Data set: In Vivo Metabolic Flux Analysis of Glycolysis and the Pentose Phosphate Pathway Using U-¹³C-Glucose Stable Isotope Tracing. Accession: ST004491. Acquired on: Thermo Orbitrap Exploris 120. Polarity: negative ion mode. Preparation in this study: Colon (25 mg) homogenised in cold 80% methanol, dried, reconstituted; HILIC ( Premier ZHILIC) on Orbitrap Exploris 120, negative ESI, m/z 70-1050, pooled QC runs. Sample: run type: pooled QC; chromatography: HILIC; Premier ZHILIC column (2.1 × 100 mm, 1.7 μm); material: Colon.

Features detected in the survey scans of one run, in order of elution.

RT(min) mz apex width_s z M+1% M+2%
5.71 534.1223 3.7e5 3 1 25 -
5.72 462.9265 8.8e5 2 - - -
5.72 487.0988 8.2e5 3 1 13 3
5.73 414.8455 5.4e6 3 1 6 3
5.73 585.0764 3.6e6 3 1 16 4
5.73 428.0261 2.1e6 5 - - -
5.73 447.8174 9.5e5 3 - - -
5.73 683.0528 8.6e5 3 1 17 6
5.73 390.8999 6.8e5 3 - - -
5.73 446.8196 6.1e5 3 - - -
5.73 512.8223 6.0e5 3 1 6 6
5.73 781.0298 4.4e5 2 1 21 -
5.73 613.1392 1.3e7 2 1 27 8
5.73 711.1158 4.4e5 2 1 25 -
5.75 1040.1679 4.6e5 2 1 30 -
5.75 677.8944 4.3e5 3 - - -
5.76 426.0216 6.3e7 3 1 12 -
5.76 853.0500 3.9e6 2 1 28 9
5.76 560.1399 1.7e6 3 1 21 7
5.76 678.8926 1.0e6 3 1 27 -
5.76 545.9814 7.3e5 3 - - -
5.76 542.9610 6.4e5 4 1 41 -
5.76 523.9986 5.8e5 3 1 13 -
5.76 909.9678 5.4e5 2 1 43 -
5.76 579.9175 5.4e5 3 - - -
5.76 580.9162 1.0e6 3 1 36 -
5.76 541.9623 5.8e5 3 - - -
5.77 402.9944 1.5e7 3 1 11 3
5.77 992.0753 1.7e6 2 1 32 9
5.77 685.0051 4.6e5 2 1 25 -
5.77 482.9388 4.5e5 3 1 31 -
5.78 565.0470 1.4e8 3 1 20 6
5.78 563.0312 7.2e5 3 - - -
5.79 535.0366 1.9e6 3 1 15 6
5.79 637.0574 6.3e5 3 1 19 -
5.79 535.0834 4.5e5 10 2 62 -
5.79 583.1976 4.1e5 4 2 51 -
5.79 421.0638 1.2e6 2 1 9 -
5.79 632.0988 6.9e5 2 - - -
5.79 730.0756 5.3e5 2 - - -
